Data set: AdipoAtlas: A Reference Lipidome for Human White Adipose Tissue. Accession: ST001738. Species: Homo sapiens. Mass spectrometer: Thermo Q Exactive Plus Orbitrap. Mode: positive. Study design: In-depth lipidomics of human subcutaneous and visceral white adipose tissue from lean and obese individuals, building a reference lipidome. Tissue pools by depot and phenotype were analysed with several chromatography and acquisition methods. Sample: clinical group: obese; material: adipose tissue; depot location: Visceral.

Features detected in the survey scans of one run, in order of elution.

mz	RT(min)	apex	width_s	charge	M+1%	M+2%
139.075	0.46	4.8e5	10	-	-	-
225.043	0.47	4.0e6	9	-	-	-
297.082	0.47	2.6e6	28	-	-	-
225.060	0.47	2.5e6	9	-	-	-
126.023	0.47	1.3e6	4	1	11	-
119.086	0.47	1.1e6	4	-	-	-
298.082	0.47	5.8e5	6	1	10	-
213.160	0.50	5.5e6	2	-	-	-
162.103	0.50	5.5e6	2	-	-	-
193.145	0.50	5.2e6	2	-	-	-
178.097	0.50	5.0e6	2	-	-	-
126.091	0.50	4.9e6	2	-	-	-
158.154	0.50	4.8e6	2	-	-	-
207.160	0.50	4.6e6	2	-	-	-
277.202	0.50	4.4e6	2	-	-	-
217.145	0.50	4.2e6	3	-	-	-
144.102	0.50	4.2e6	2	-	-	-
151.098	0.50	4.1e6	2	-	-	-
227.175	0.50	4.1e6	2	-	-	-
189.113	0.50	4.1e6	3	-	-	-
170.118	0.50	3.7e6	3	-	-	-
195.124	0.50	3.6e6	2	-	-	-
233.176	0.50	3.4e6	2	-	-	-
140.107	0.50	3.2e6	2	-	-	-
168.121	0.50	3.2e6	2	-	-	-
232.156	0.50	3.1e6	2	-	-	-
248.151	0.50	3.0e6	2	-	-	-
290.197	0.50	3.0e6	2	-	-	-
132.102	0.50	3.0e6	2	-	-	-
288.182	0.50	2.9e6	2	-	-	-
218.140	0.50	2.8e6	2	-	-	-
100.112	0.50	2.7e6	2	-	-	-
108.081	0.50	2.6e6	2	-	-	-
206.140	0.50	2.5e6	2	-	-	-
259.155	0.50	2.5e6	3	-	-	-
118.086	0.50	2.3e6	2	-	-	-
160.133	0.50	2.3e6	2	-	-	-
204.124	0.50	2.2e6	2	-	-	-
130.086	0.50	2.1e6	2	-	-	-
260.151	0.50	2.1e6	2	-	-	-
